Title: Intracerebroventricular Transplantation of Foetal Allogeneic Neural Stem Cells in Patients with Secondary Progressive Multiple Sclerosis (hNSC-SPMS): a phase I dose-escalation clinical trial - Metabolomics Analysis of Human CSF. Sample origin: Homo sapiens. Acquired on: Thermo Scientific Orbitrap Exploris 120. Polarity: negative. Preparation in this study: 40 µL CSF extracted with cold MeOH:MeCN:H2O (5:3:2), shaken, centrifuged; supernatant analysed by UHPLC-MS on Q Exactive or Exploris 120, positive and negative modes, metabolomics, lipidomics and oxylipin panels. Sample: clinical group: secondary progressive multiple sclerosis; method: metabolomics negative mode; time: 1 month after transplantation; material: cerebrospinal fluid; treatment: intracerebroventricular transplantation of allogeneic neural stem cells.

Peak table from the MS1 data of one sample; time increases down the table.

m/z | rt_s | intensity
695.8947 | 45 | 2.4e5
754.9732 | 45 | 2.3e5
241.0564 | 45 | 1.9e5
786.9222 | 45 | 1.2e6
565.9689 | 45 | 1.2e6
556.9442 | 45 | 9.6e5
700.9541 | 45 | 7.1e5
630.9320 | 45 | 6.8e5
662.9086 | 45 | 5.2e5
647.9438 | 45 | 5.2e5
774.9418 | 45 | 5.0e5
652.9444 | 45 | 4.9e5
908.9178 | 45 | 4.6e5
814.9062 | 45 | 2.6e5
767.9336 | 45 | 2.6e5
631.4334 | 45 | 2.3e5
880.9058 | 45 | 2.3e5
761.9230 | 45 | 2.2e5
597.9172 | 45 | 2.1e5
769.8805 | 45 | 1.7e5
596.9368 | 45 | 1.5e5
832.8967 | 45 | 1.4e5
510.9802 | 45 | 1.3e5
557.9534 | 46 | 1.1e6
692.9385 | 46 | 9.8e5
659.9524 | 46 | 8.8e5
733.9400 | 46 | 8.7e5
868.9252 | 46 | 8.3e5
524.9675 | 46 | 7.4e5
671.9331 | 46 | 7.1e5
426.9613 | 46 | 6.6e5
745.9202 | 46 | 6.1e5
579.9665 | 46 | 6.0e5
594.9897 | 46 | 3.8e5
672.9705 | 46 | 3.2e5
741.9273 | 46 | 3.2e5
712.9636 | 46 | 3.0e5
553.9595 | 46 | 2.8e5
669.4789 | 46 | 2.8e5
497.9632 | 46 | 2.6e5
495.9463 | 46 | 2.6e5
885.9623 | 46 | 2.4e5
749.9446 | 46 | 2.4e5
664.4193 | 46 | 2.3e5
412.9926 | 46 | 2.2e5
933.8877 | 46 | 2.0e5
676.9644 | 46 | 2.0e5
766.4186 | 46 | 1.9e5
627.9343 | 46 | 1.9e5
720.8934 | 46 | 1.9e5
505.4728 | 46 | 1.7e5
826.8879 | 46 | 1.4e5
576.9977 | 46 | 1.4e5
834.8447 | 46 | 1.2e5
639.9565 | 46 | 1.2e6
586.9742 | 46 | 1.1e6
720.9503 | 46 | 1.1e6
545.9726 | 46 | 1.0e6
577.9494 | 46 | 8.8e5
778.9922 | 46 | 6.9e5
753.9362 | 46 | 5.0e5
688.9732 | 46 | 4.8e5
728.8803 | 46 | 4.7e5
548.9289 | 46 | 4.2e5
794.9377 | 46 | 4.1e5
667.9397 | 46 | 3.9e5
635.9628 | 46 | 3.7e5
628.4775 | 46 | 3.6e5
638.9192 | 46 | 3.6e5
655.9586 | 46 | 3.6e5
806.9189 | 46 | 3.5e5
688.9454 | 46 | 3.3e5
697.9114 | 46 | 2.9e5
717.9068 | 46 | 2.9e5
706.9348 | 46 | 2.8e5
615.9086 | 46 | 2.5e5
856.9449 | 46 | 2.3e5
818.9270 | 46 | 2.2e5
542.9286 | 46 | 2.2e5
746.4224 | 46 | 2.1e5
818.8705 | 46 | 2.1e5
705.4208 | 46 | 1.6e5
638.8899 | 46 | 1.6e5
694.4468 | 46 | 1.6e5
622.9160 | 46 | 9.6e5
610.9354 | 46 | 9.5e5
182.9887 | 46 | 9.2e5
647.9717 | 46 | 8.9e5
320.9971 | 46 | 6.6e5
142.9962 | 46 | 6.1e5
436.9643 | 46 | 5.9e5
536.9479 | 46 | 5.5e5
683.9136 | 46 | 5.0e5
329.9878 | 46 | 4.5e5
839.9046 | 46 | 4.1e5
787.9277 | 46 | 3.8e5
599.4565 | 46 | 3.6e5
642.9125 | 46 | 3.6e5
798.9033 | 46 | 3.4e5
713.4365 | 46 | 2.9e5
851.8845 | 46 | 2.6e5
909.9242 | 46 | 2.5e5
828.4252 | 46 | 2.2e5
648.9488 | 46 | 2.2e5
634.8967 | 46 | 2.2e5
544.9350 | 46 | 2.1e5
607.9491 | 46 | 2.0e5
524.9387 | 46 | 1.9e5
908.8599 | 46 | 1.9e5
470.9876 | 46 | 1.8e5
582.9221 | 46 | 1.5e5
912.8833 | 46 | 1.5e5
512.9580 | 46 | 1.5e5
183.0137 | 46 | 1.4e5
265.0168 | 46 | 1.4e5
93.0207 | 46 | 1.4e5
656.4608 | 46 | 1.3e5
912.9518 | 46 | 1.0e5
360.9895 | 47 | 7.5e5
663.9176 | 47 | 5.3e5
550.9460 | 47 | 4.6e5
693.9458 | 47 | 4.6e5
626.9375 | 47 | 3.8e5
644.9288 | 47 | 3.8e5
585.9361 | 47 | 3.2e5
614.9290 | 47 | 3.0e5
675.8983 | 47 | 2.9e5
818.8991 | 47 | 2.7e5
347.0199 | 47 | 2.7e5
802.8966 | 47 | 2.6e5
775.4434 | 47 | 2.6e5
736.8964 | 47 | 2.3e5
758.9086 | 47 | 2.3e5
652.9161 | 47 | 2.3e5
619.9297 | 47 | 2.2e5
855.9080 | 47 | 2.0e5
770.9481 | 47 | 1.8e5
974.8892 | 47 | 1.8e5
924.8918 | 47 | 1.8e5
138.9989 | 47 | 1.7e5
654.8936 | 47 | 1.6e5
558.9325 | 47 | 1.1e5
827.9226 | 47 | 4.5e5
630.9596 | 47 | 4.1e5
573.9558 | 47 | 3.6e5
746.9284 | 47 | 3.2e5
562.9258 | 47 | 2.8e5
618.9229 | 47 | 2.4e5
732.9020 | 47 | 2.3e5
810.8837 | 47 | 5.6e5
708.9408 | 47 | 3.1e5
509.9438 | 47 | 2.7e5
734.9475 | 47 | 2.7e5
656.9109 | 47 | 2.5e5
808.9356 | 47 | 2.0e5
507.9268 | 47 | 1.9e5
709.8917 | 47 | 1.7e5
625.9404 | 47 | 1.6e5
592.4488 | 47 | 1.5e5
762.8748 | 47 | 1.3e5
760.8853 | 47 | 1.3e5
713.9133 | 47 | 1.2e5
130.0874 | 47 | 1.2e5
682.9159 | 47 | 9.7e4
651.9371 | 47 | 8.9e5
504.9711 | 47 | 6.7e5
741.9558 | 47 | 5.1e5
716.8997 | 47 | 4.0e5
765.9169 | 47 | 3.6e5
724.9155 | 47 | 3.4e5
709.9789 | 47 | 3.2e5
757.9012 | 47 | 3.1e5
794.9097 | 47 | 2.7e5
768.8725 | 47 | 2.1e5
645.9356 | 47 | 1.5e5
534.9413 | 47 | 1.3e5
618.9510 | 48 | 1.1e6
627.9758 | 48 | 1.1e6
803.9606 | 48 | 4.6e5
587.4760 | 48 | 4.1e5
640.4582 | 48 | 3.8e5
685.9308 | 48 | 3.8e5
681.4597 | 48 | 3.5e5
815.9428 | 48 | 3.2e5
729.9467 | 48 | 3.2e5
693.4402 | 48 | 3.1e5
227.1013 | 48 | 3.0e5
884.8995 | 48 | 2.9e5
720.9218 | 48 | 2.6e5
835.9395 | 48 | 2.6e5
777.8975 | 48 | 2.4e5
847.9198 | 48 | 2.3e5
652.4387 | 48 | 2.3e5
763.4628 | 48 | 2.2e5
835.9117 | 48 | 2.0e5
612.4448 | 48 | 2.0e5
561.9814 | 48 | 1.9e5
789.8786 | 48 | 1.5e5
213.0857 | 48 | 1.4e5
826.8573 | 48 | 1.4e5
